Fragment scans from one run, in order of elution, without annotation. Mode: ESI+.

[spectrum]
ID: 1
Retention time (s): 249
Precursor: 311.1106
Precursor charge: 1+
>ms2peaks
311.107=1000; 233.079=667; 293.099=598; 205.085=578; 293.137=473; 247.095=449; 191.070=435; 163.075=424
251.089=384; 275.127=379; 187.111=377; 265.105=374; 279.086=364; 177.090=344

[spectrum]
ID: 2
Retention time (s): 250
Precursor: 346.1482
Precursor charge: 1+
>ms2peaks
311.110=1000; 293.100=538; 265.106=528; 251.090=526; 293.137=498; 311.147=442; 283.116=386; 205.085=365
233.080=365; 297.095=358; 329.121=354; 279.085=353; 223.095=252; 219.101=240

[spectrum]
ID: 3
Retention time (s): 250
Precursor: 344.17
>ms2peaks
309.131=1000; 291.121=658; 309.095=650; 263.126=474; 327.142=473; 327.105=406; 231.100=337; 281.100=323
249.111=309; 249.074=309; 245.116=300; 273.110=282; 263.090=267; 203.105=255

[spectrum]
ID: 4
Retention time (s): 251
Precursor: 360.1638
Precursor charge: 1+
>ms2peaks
325.126=1000; 307.115=753; 265.105=438; 279.121=436; 247.095=367; 325.090=348; 343.137=347; 293.100=344
219.100=293; 261.111=284; 297.131=280; 265.070=247; 307.152=241; 325.163=223

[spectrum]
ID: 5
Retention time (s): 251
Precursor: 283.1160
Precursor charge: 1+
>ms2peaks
283.113=1000; 205.085=953; 177.090=830; 265.106=825; 163.074=689; 219.101=684; 237.110=605; 223.095=574
247.095=535; 191.106=496; 159.080=479; 247.131=479; 191.069=467; 135.080=466

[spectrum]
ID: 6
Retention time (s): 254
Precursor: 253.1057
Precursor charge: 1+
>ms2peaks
235.095=1000; 253.105=873; 193.085=856; 207.100=849; 175.075=597; 165.090=485; 147.080=480; 189.090=458
119.085=400; 161.095=397; 151.075=373; 235.131=358; 221.077=352; 193.048=296

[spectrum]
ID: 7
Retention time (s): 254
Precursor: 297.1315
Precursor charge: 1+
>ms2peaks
219.100=1000; 297.128=848; 279.121=821; 173.095=671; 191.106=657; 233.116=653; 261.110=643; 219.065=593
191.069=539; 201.090=534; 159.080=533; 205.085=522; 177.090=495; 163.075=483

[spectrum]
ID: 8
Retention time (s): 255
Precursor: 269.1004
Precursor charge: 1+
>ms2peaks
191.069=1000; 209.080=960; 163.075=889; 233.116=788; 251.127=755; 269.098=747; 205.121=725; 191.106=724
223.095=715; 251.090=696; 177.090=674; 237.073=641; 149.059=609; 205.085=599

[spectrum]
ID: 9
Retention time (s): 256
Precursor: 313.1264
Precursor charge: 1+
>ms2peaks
235.095=1000; 189.090=810; 175.074=797; 217.085=756; 249.111=756; 295.115=750; 163.075=731; 121.064=686
207.101=679; 193.085=607; 161.095=578; 117.054=568; 147.080=568; 277.106=558

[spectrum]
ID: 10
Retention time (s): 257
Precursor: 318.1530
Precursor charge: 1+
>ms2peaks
283.116=1000; 265.105=562; 223.095=460; 237.111=451; 205.085=433; 251.090=368; 269.101=366; 301.126=344
177.090=305; 195.101=303; 255.121=291; 265.142=263; 219.101=257; 233.080=239

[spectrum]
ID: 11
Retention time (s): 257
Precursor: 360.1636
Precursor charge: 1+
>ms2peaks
325.126=1000; 307.116=630; 279.121=572; 247.095=475; 265.105=463; 293.100=421; 219.101=382; 325.090=338
261.111=335; 307.152=318; 311.110=318; 297.132=315; 343.137=299; 205.085=260

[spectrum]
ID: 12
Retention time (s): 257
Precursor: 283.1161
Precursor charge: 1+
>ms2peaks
283.114=1000; 205.085=999; 177.090=927; 265.105=836; 219.101=757; 163.075=663; 237.110=629; 223.095=626
159.080=566; 135.080=511; 191.069=500; 191.106=473; 205.044=467; 265.142=462

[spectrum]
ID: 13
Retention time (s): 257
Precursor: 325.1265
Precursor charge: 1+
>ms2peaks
325.125=1000; 307.117=643; 205.085=374; 201.090=369; 247.095=352; 219.101=352; 261.111=345; 233.080=342
289.105=321; 265.106=302; 279.121=283; 173.095=272; 215.106=269; 159.080=267

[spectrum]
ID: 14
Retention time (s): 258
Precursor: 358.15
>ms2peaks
323.111=1000; 323.147=633; 305.136=563; 341.121=481; 305.100=438; 295.116=432; 277.105=428; 263.090=424
309.095=281; 291.084=279; 235.095=266; 277.141=257; 217.085=245; 259.132=237

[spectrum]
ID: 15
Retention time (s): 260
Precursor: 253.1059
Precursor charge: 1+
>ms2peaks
253.105=1000; 193.085=845; 235.095=798; 207.101=707; 175.075=565; 165.090=510; 147.080=481; 221.078=465
151.075=437; 161.096=369; 189.090=362; 235.131=349; 119.085=346; 193.049=274

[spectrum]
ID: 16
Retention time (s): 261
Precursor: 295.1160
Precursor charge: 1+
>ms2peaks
295.116=1000; 277.106=696; 249.111=656; 189.090=507; 217.085=458; 231.100=400; 235.095=378; 161.095=312
175.075=302; 203.105=301; 277.143=273; 259.095=268; 231.136=252; 235.059=228

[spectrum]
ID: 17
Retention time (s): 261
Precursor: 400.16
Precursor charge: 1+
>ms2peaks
365.121=1000; 347.148=683; 365.159=677; 347.111=518; 319.116=499; 383.128=394; 329.137=358; 305.100=350
319.153=336; 301.142=324; 287.089=316; 337.126=304; 273.111=296; 301.105=286

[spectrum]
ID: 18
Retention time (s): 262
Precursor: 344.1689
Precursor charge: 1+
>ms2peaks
309.131=1000; 291.121=674; 263.126=472; 309.095=438; 327.142=417; 327.105=292; 231.100=290; 249.111=281
203.106=254; 281.100=248; 277.105=242; 245.116=223; 249.074=221; 295.116=211

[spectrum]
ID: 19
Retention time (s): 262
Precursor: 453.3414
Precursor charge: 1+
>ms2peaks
453.341=1000; 435.331=687; 209.164=424; 322.247=420; 114.091=418; 96.080=130; 226.191=122; 228.158=110
113.107=72; 340.259=56; 339.274=34; 227.174=33; 321.263=24; 99.044=16

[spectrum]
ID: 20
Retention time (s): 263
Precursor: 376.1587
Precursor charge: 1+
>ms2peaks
341.122=1000; 323.111=855; 323.147=766; 309.095=673; 263.090=628; 295.116=608; 235.095=606; 281.100=530
327.106=480; 221.080=479; 193.085=474; 291.084=440; 341.159=425; 305.136=418

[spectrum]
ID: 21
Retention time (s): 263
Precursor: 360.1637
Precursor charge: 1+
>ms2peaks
325.126=1000; 307.116=601; 279.121=455; 265.106=400; 293.100=388; 247.095=356; 219.101=337; 297.131=333
307.152=331; 261.111=289; 343.137=260; 325.163=255; 325.090=251; 311.111=246

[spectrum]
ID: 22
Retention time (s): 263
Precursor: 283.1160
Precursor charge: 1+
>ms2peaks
283.114=1000; 205.085=965; 265.105=776; 177.090=771; 219.101=730; 163.075=705; 205.042=599; 237.111=583
223.095=546; 247.132=510; 135.080=469; 265.142=467; 191.106=465; 247.095=448

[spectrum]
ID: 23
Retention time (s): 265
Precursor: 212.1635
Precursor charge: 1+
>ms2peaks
97.064=1000; 212.163=640; 195.137=546; 109.101=190; 177.127=108; 87.044=97; 107.085=82; 93.070=78
81.070=71; 149.132=56; 159.116=53; 125.096=53; 97.101=51; 135.080=47

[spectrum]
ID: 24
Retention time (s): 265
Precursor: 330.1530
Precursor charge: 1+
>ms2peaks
295.116=1000; 313.126=482; 249.111=450; 277.105=420; 235.096=392; 267.121=375; 295.152=372; 281.100=332
277.142=280; 207.101=269; 263.090=268; 253.106=226; 217.085=218; 189.090=197

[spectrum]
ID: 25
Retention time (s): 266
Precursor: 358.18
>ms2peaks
323.111=1000; 323.147=807; 305.136=624; 341.121=549; 277.106=528; 295.116=521; 305.100=514; 263.090=485
235.096=363; 291.085=346; 277.142=327; 309.095=327; 231.101=325; 217.085=322

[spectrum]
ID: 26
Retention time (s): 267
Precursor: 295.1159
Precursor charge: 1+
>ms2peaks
295.115=1000; 277.105=787; 217.085=747; 189.090=667; 175.075=561; 249.111=544; 235.094=541; 203.106=527
231.100=501; 161.095=427; 277.142=382; 217.120=380; 147.080=336; 235.059=329

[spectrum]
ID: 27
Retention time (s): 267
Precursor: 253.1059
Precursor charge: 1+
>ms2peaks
253.106=1000; 193.085=870; 207.101=789; 235.095=767; 175.075=576; 147.080=520; 165.090=489; 189.090=423
161.095=422; 119.085=382; 151.075=347; 235.130=346; 221.079=345; 175.111=327

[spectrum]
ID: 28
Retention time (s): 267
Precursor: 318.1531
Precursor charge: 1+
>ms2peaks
283.116=1000; 265.106=593; 223.096=512; 205.085=503; 237.111=488; 251.090=464; 301.127=433; 269.100=374
195.101=369; 177.090=358; 255.122=342; 265.142=330; 241.106=311; 163.075=278

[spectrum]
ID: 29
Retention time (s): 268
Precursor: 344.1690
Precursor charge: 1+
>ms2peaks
309.131=1000; 291.121=631; 327.142=447; 263.126=430; 309.095=423; 249.111=357; 231.100=302; 203.106=292
281.137=263; 245.116=239; 281.100=235; 295.116=233; 249.075=233; 327.105=232

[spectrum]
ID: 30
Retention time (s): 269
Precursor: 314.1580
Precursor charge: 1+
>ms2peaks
279.121=1000; 297.131=691; 233.116=473; 261.111=472; 251.127=402; 219.100=338; 191.106=317; 237.111=272
297.095=223; 215.106=219; 173.095=214; 279.086=208; 282.096=208; 205.121=202

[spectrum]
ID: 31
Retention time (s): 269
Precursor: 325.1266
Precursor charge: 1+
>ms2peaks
325.124=1000; 307.115=592; 247.095=547; 219.100=444; 265.106=356; 201.090=346; 307.152=345; 289.105=336
261.111=330; 205.085=321; 173.095=307; 293.101=307; 247.059=293; 289.142=289

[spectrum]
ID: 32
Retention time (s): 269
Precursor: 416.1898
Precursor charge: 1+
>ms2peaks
363.143=1000; 381.153=844; 381.115=773; 335.147=633; 321.095=597; 335.110=536; 303.121=486; 321.132=484
345.132=483; 363.104=466; 349.124=454; 317.137=451; 307.115=409; 349.094=409

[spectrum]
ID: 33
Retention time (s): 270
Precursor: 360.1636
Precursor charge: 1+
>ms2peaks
325.126=1000; 307.116=627; 265.106=478; 279.121=474; 293.100=372; 247.095=357; 307.152=321; 343.137=307
219.100=304; 325.163=298; 311.110=280; 297.132=273; 261.110=258; 325.090=246

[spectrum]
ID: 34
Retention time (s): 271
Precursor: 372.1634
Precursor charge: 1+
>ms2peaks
337.126=1000; 319.116=558; 355.137=520; 291.121=501; 337.163=428; 319.153=404; 309.131=382; 277.105=360
305.100=296; 259.095=286; 273.111=261; 323.111=250; 231.101=248; 203.105=214

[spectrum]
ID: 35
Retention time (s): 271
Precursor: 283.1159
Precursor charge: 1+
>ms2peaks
205.085=1000; 283.114=953; 265.105=856; 177.090=851; 163.075=631; 237.111=610; 219.101=606; 223.095=597
191.106=505; 135.080=490; 251.089=486; 191.069=483; 233.080=464; 265.142=453

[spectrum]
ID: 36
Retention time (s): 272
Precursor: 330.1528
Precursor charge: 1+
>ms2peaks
295.116=1000; 313.126=483; 235.096=478; 249.111=459; 277.106=419; 267.121=380; 295.152=356; 263.090=340
281.101=329; 277.142=311; 207.101=281; 217.086=262; 189.090=228; 253.106=224

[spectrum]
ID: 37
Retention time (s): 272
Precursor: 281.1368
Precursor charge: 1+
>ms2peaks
281.135=1000; 263.127=809; 203.106=599; 175.075=544; 217.121=538; 221.079=531; 245.116=495; 175.111=458
189.090=451; 263.090=450; 221.115=446; 161.095=441; 203.069=417; 235.095=382

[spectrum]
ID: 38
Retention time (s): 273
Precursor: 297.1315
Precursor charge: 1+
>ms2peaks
219.101=1000; 297.130=890; 279.121=871; 191.106=754; 233.116=735; 177.090=625; 261.111=613; 173.095=599
237.111=516; 251.126=500; 205.085=489; 219.065=487; 159.080=480; 191.069=460

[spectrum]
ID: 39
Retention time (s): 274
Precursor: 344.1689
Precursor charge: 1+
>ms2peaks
309.131=1000; 291.121=608; 327.142=483; 263.126=435; 309.095=379; 231.100=369; 249.111=340; 245.116=285
277.105=272; 203.106=270; 281.137=257; 327.105=248; 249.075=241; 295.116=217

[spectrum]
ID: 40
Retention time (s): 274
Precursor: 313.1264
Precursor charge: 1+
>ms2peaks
235.095=1000; 120.080=929; 189.090=849; 217.086=756; 175.075=702; 263.090=667; 295.115=617; 221.080=581
207.100=564; 161.095=529; 193.085=504; 253.105=491; 277.106=475; 249.110=471

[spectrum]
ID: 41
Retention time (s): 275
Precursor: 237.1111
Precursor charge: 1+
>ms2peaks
237.110=1000; 219.100=667; 177.090=533; 191.105=447; 195.101=408; 179.069=399; 149.096=347; 177.054=210
151.075=207; 163.075=203; 201.090=198; 173.095=183; 159.080=160; 111.043=160

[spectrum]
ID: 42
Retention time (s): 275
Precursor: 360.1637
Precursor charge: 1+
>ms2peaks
325.127=1000; 307.116=603; 265.106=495; 293.100=449; 247.095=424; 279.121=417; 297.132=359; 311.111=334
307.152=329; 219.101=328; 343.138=302; 111.044=290; 325.163=278; 261.111=272

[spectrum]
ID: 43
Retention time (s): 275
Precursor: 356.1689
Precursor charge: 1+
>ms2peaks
117.054=1000; 321.132=296; 303.121=175; 339.143=160; 275.126=146; 293.137=124; 261.111=108; 321.095=95
303.157=83; 215.106=80; 339.105=75; 243.100=72; 257.116=70; 321.168=65

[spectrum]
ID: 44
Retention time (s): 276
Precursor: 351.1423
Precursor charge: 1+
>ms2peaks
351.141=1000; 333.132=386; 273.111=223; 287.127=204; 245.116=188; 227.105=162; 319.123=161; 231.100=154
305.137=152; 315.121=147; 199.110=142; 189.090=142; 273.075=138; 319.080=134

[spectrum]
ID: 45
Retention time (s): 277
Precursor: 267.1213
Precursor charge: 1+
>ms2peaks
267.121=1000; 249.111=693; 207.100=591; 221.116=534; 161.095=469; 203.105=460; 189.090=458; 207.064=428
175.111=315; 175.075=292; 249.147=291; 147.080=288; 231.100=275; 179.106=264

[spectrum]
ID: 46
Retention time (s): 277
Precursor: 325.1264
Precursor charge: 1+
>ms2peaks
325.125=1000; 307.115=650; 247.095=578; 219.101=449; 261.111=417; 205.085=399; 201.090=397; 173.095=394
307.152=356; 233.116=355; 289.106=338; 279.122=338; 187.074=326; 265.106=318

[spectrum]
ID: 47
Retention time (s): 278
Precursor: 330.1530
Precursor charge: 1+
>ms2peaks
295.116=1000; 313.126=522; 267.121=457; 235.095=453; 249.111=430; 277.105=421; 295.152=421; 277.142=351
281.101=334; 217.085=290; 207.101=281; 263.090=269; 253.106=264; 189.090=236

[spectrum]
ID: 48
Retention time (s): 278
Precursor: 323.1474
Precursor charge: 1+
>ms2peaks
323.146=1000; 305.137=529; 259.131=385; 305.100=380; 217.085=332; 287.126=331; 245.115=323; 203.069=303
203.105=285; 245.043=285; 189.090=280; 231.100=275; 245.079=272; 175.075=271

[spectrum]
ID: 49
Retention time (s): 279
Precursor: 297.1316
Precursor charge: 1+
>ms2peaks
219.101=1000; 279.121=943; 297.129=780; 191.106=641; 233.116=621; 177.090=602; 173.095=535; 261.111=488
205.085=486; 251.126=484; 237.110=465; 247.095=458; 205.121=414; 201.090=400

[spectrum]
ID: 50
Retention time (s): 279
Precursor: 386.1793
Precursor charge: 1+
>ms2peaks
351.142=1000; 333.131=784; 305.136=594; 351.105=456; 273.111=420; 291.120=419; 369.153=404; 245.117=363
287.126=351; 291.085=279; 369.115=274; 319.116=266; 323.110=266; 323.148=259

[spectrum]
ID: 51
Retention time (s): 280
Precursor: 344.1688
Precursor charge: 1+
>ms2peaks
309.131=1000; 291.121=519; 263.126=422; 327.142=377; 249.111=362; 231.101=319; 309.095=315; 203.106=277
281.137=274; 245.116=242; 277.105=234; 327.105=211; 249.075=199; 221.116=198

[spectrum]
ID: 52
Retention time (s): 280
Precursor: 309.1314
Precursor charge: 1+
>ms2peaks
309.131=1000; 291.121=620; 231.100=508; 203.106=446; 189.090=423; 245.116=405; 263.127=387; 273.111=343
249.111=319; 161.095=303; 217.085=263; 147.080=252; 175.075=240; 217.121=235

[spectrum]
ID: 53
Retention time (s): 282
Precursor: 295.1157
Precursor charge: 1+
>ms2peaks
295.115=1000; 217.085=707; 189.090=701; 277.106=691; 235.095=598; 175.074=584; 277.142=550; 231.100=538
249.111=503; 217.121=485; 161.096=482; 203.105=468; 263.090=438; 147.080=365

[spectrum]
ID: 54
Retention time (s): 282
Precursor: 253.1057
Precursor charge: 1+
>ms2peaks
253.105=1000; 207.101=925; 193.085=616; 235.096=526; 175.075=497; 147.080=459; 221.079=416; 235.131=379
189.090=370; 165.090=368; 119.085=357; 161.096=353; 175.111=307; 151.075=298

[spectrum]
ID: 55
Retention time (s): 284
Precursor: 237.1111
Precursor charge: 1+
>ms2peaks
219.101=1000; 237.111=977; 177.090=916; 191.106=896; 149.095=559; 159.080=360; 177.054=360; 173.095=340
163.075=324; 135.080=313; 163.111=276; 131.085=274; 107.085=259; 219.067=248

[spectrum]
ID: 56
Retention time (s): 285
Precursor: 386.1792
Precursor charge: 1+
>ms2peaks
351.142=1000; 333.132=662; 305.136=544; 291.121=437; 351.105=395; 287.126=333; 369.154=322; 323.147=307
319.116=291; 231.101=274; 245.116=263; 273.110=263; 315.121=250; 369.115=246

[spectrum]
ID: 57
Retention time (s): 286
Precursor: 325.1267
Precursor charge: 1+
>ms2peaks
325.124=1000; 247.095=700; 307.116=681; 219.100=459; 289.142=458; 205.085=428; 265.106=406; 173.096=396
201.090=393; 307.152=378; 293.101=375; 275.090=354; 261.110=353; 233.080=346

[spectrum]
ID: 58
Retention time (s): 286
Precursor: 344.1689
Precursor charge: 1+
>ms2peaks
309.131=1000; 291.121=621; 263.126=455; 327.142=426; 249.111=418; 277.105=336; 231.101=334; 281.137=314
203.106=294; 309.095=279; 245.116=273; 295.116=265; 249.075=250; 291.157=243

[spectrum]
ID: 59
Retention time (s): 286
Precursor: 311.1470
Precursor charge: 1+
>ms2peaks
293.136=1000; 233.115=785; 233.080=781; 311.144=774; 191.069=731; 247.132=679; 275.126=647; 187.111=643
215.106=636; 219.100=623; 159.080=591; 293.100=568; 205.121=547; 251.090=544

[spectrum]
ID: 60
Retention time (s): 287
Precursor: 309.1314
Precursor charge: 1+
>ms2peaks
309.130=1000; 291.121=757; 231.100=653; 203.106=512; 249.110=496; 189.090=473; 245.116=457; 263.126=398
273.111=372; 291.158=342; 161.095=318; 217.121=293; 175.075=291; 175.111=290

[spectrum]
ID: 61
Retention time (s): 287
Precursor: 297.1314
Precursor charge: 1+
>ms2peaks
279.121=1000; 297.130=963; 219.100=946; 191.106=733; 177.090=642; 233.116=641; 205.085=512; 251.126=499
173.095=494; 237.111=489; 247.095=476; 163.075=474; 261.111=464; 201.090=464

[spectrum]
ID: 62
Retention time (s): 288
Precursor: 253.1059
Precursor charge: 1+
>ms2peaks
253.106=1000; 207.101=785; 193.085=410; 235.095=408; 175.075=346; 147.080=316; 165.090=295; 161.095=252
119.085=250; 235.131=242; 221.079=237; 189.090=227; 175.111=204; 133.100=195

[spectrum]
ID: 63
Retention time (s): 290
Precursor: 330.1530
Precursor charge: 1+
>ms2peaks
295.116=1000; 313.126=611; 235.095=483; 295.152=479; 267.121=473; 277.142=461; 277.106=431; 249.111=424
281.100=389; 263.090=350; 207.101=339; 253.106=329; 217.085=302; 189.090=279

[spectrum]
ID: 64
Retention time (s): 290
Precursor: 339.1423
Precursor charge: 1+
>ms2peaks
339.139=1000; 321.131=723; 261.111=558; 275.126=483; 215.106=427; 173.095=384; 303.121=376; 201.090=374
243.100=351; 233.116=329; 279.121=327; 293.137=321; 219.100=320; 303.157=311

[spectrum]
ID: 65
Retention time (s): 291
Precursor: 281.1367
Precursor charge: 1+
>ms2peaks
281.136=1000; 263.126=917; 203.106=609; 217.121=542; 161.095=491; 245.116=475; 235.132=474; 221.115=470
175.075=456; 203.069=449; 221.079=423; 175.111=419; 235.096=359; 189.090=355

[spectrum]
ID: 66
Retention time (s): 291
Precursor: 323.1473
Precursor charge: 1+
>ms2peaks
323.146=1000; 305.137=570; 259.132=374; 217.121=365; 245.116=336; 287.126=322; 277.142=306; 231.100=305
305.100=302; 203.106=297; 245.079=280; 263.090=261; 217.085=259; 203.069=246

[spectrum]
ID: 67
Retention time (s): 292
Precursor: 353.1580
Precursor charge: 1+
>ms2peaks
353.155=1000; 335.147=643; 317.136=534; 275.090=450; 257.116=441; 275.126=422; 289.142=384; 229.121=357
215.105=348; 109.064=295; 247.095=293; 201.090=289; 271.131=289; 187.110=278

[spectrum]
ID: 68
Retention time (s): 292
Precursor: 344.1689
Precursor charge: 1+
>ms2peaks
309.131=1000; 291.121=548; 263.126=459; 327.142=456; 277.105=420; 249.111=389; 231.101=371; 295.116=352
281.137=337; 309.168=322; 203.105=295; 291.157=239; 245.116=236; 309.095=233

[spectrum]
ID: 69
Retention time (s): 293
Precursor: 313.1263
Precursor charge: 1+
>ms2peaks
235.096=1000; 189.090=721; 175.075=669; 207.100=651; 217.086=634; 295.115=588; 249.111=568; 263.090=559
217.121=546; 147.080=503; 193.085=491; 161.095=477; 221.080=470; 277.140=456

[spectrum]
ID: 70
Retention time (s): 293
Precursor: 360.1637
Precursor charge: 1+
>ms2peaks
325.126=1000; 293.100=549; 265.106=527; 279.121=511; 307.115=485; 307.152=432; 247.096=409; 325.163=404
311.110=402; 297.131=387; 219.101=366; 205.085=318; 237.110=305; 275.090=261

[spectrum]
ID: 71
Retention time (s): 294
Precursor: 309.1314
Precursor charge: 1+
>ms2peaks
309.130=1000; 291.121=629; 231.100=568; 203.105=493; 189.090=451; 249.111=394; 245.116=383; 277.106=338
161.095=327; 217.085=326; 263.126=311; 291.157=308; 185.095=306; 291.085=298

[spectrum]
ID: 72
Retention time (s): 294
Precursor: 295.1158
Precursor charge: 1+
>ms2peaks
295.115=1000; 217.085=729; 189.090=672; 235.095=628; 277.105=557; 249.111=540; 175.075=520; 277.142=495
231.101=483; 203.105=463; 217.121=427; 235.059=407; 161.095=382; 231.136=356

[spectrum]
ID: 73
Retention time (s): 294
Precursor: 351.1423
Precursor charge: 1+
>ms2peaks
351.140=1000; 333.132=364; 305.136=262; 273.111=233; 291.121=232; 287.127=206; 315.158=199; 333.169=189
245.116=185; 227.105=181; 315.121=171; 185.095=163; 333.095=160; 213.091=154

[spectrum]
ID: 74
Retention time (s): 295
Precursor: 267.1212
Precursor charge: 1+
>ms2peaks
267.121=1000; 249.111=948; 189.090=741; 221.116=711; 161.095=687; 207.100=679; 203.106=586; 175.111=468
147.080=457; 179.106=456; 119.085=439; 249.147=430; 175.075=419; 165.090=361

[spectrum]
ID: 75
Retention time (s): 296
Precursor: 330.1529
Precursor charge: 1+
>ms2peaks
295.116=1000; 313.126=658; 235.095=557; 295.152=539; 267.121=500; 277.105=394; 249.111=384; 277.141=375
281.100=372; 217.085=331; 263.090=325; 207.101=321; 253.105=285; 175.075=252

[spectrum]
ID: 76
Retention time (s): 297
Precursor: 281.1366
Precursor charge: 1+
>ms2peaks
281.136=1000; 263.126=875; 203.106=685; 217.121=581; 221.080=556; 175.111=551; 161.095=533; 221.116=527
235.132=496; 203.069=440; 189.090=428; 245.116=413; 175.075=398; 179.106=348

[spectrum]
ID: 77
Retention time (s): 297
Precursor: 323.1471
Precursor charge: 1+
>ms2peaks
323.146=1000; 305.137=580; 245.116=364; 217.121=324; 287.126=302; 259.131=276; 203.106=275; 245.079=272
305.100=264; 217.085=258; 277.142=253; 231.101=252; 227.105=228; 175.074=222

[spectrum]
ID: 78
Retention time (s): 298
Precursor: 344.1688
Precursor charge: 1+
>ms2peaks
309.131=1000; 291.121=541; 327.142=482; 277.105=428; 231.101=394; 249.111=387; 263.126=378; 281.137=347
295.116=320; 221.116=276; 203.106=229; 309.167=222; 245.116=215; 189.090=214

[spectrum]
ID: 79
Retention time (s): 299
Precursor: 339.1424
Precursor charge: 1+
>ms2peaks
339.139=1000; 321.131=710; 261.111=533; 275.126=447; 215.106=403; 201.090=382; 233.116=375; 173.095=357
243.100=344; 219.101=342; 303.121=340; 279.121=307; 191.106=301; 293.137=299

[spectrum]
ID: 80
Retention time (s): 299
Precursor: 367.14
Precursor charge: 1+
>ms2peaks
367.135=1000; 349.164=407; 349.126=398; 331.152=393; 289.106=363; 271.095=306; 303.121=285; 243.137=281
243.101=271; 229.084=260; 321.131=248; 271.129=245; 109.064=241; 173.095=228

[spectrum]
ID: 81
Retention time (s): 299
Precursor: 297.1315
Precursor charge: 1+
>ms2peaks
219.101=1000; 279.121=887; 297.130=729; 191.106=703; 177.090=595; 233.116=581; 237.110=538; 173.095=527
247.094=499; 201.090=481; 251.126=472; 205.085=462; 265.106=433; 159.080=416

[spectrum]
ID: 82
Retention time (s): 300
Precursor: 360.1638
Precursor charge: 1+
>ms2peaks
325.126=1000; 265.106=636; 279.121=508; 293.100=485; 307.116=478; 247.095=467; 307.152=459; 311.110=399
325.163=360; 219.101=350; 343.138=345; 297.131=317; 205.085=306; 275.090=296

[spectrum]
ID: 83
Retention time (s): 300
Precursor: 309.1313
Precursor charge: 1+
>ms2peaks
309.130=1000; 291.121=621; 231.100=589; 203.105=504; 189.090=438; 245.116=402; 249.110=388; 263.126=380
217.121=332; 175.111=324; 175.075=305; 161.095=301; 217.085=300; 273.111=284

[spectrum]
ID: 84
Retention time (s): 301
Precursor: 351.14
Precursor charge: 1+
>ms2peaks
351.140=1000; 333.132=458; 287.126=309; 273.111=228; 333.169=216; 245.115=215; 305.137=203; 315.121=201
291.122=201; 231.101=193; 227.106=187; 259.131=182; 315.158=177; 164.070=172

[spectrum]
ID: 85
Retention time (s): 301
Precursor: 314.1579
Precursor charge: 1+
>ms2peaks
279.121=1000; 297.131=619; 251.127=451; 233.116=430; 261.111=411; 219.101=362; 191.106=260; 237.111=255
205.121=210; 265.106=189; 173.095=182; 279.156=173; 177.090=167; 247.095=148

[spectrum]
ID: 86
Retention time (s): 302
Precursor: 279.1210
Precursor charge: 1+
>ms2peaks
279.120=1000; 261.111=478; 219.100=445; 233.116=430; 173.095=345; 219.064=279; 215.106=270; 191.105=267
201.090=254; 177.090=239; 159.080=237; 187.111=207; 145.101=203; 261.075=198

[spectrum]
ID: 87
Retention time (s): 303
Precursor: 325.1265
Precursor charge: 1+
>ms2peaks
325.124=1000; 247.095=999; 307.152=797; 307.116=740; 205.085=688; 219.100=682; 201.090=670; 229.121=624
229.085=603; 293.101=565; 173.095=562; 289.142=532; 275.090=531; 159.080=523

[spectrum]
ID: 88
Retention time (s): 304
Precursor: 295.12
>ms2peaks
277.142=1000; 277.105=931; 217.085=856; 235.095=850; 189.090=823; 217.121=667; 175.075=659; 249.111=609
263.090=592; 203.106=574; 249.147=566; 161.096=555; 235.132=542; 259.132=534

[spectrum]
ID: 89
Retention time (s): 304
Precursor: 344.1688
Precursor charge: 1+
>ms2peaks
309.131=1000; 291.121=547; 327.142=416; 249.111=416; 295.116=393; 263.126=388; 277.105=354; 281.137=321
231.101=297; 203.106=276; 189.090=255; 221.116=241; 267.121=219; 245.116=201

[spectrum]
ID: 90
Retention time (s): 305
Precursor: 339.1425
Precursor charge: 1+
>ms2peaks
339.140=1000; 321.131=887; 261.111=568; 201.090=532; 275.127=492; 173.095=478; 215.106=458; 289.106=442
243.101=432; 307.117=405; 279.122=404; 321.168=400; 293.136=395; 233.116=395

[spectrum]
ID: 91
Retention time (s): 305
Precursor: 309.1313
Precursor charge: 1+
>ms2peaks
309.130=1000; 231.101=732; 291.121=623; 203.106=465; 189.090=431; 249.110=391; 263.126=375; 245.116=370
161.095=323; 291.158=307; 217.085=301; 217.121=298; 277.106=281; 259.095=279

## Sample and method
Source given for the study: environmental samples
MS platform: Q Exactive
Preparation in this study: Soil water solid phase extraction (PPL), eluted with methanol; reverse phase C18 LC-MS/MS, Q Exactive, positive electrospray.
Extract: solid phase extraction (PPL), methanol
Method: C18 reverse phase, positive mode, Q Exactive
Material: soil dissolved organic matter
Data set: Soil DOM
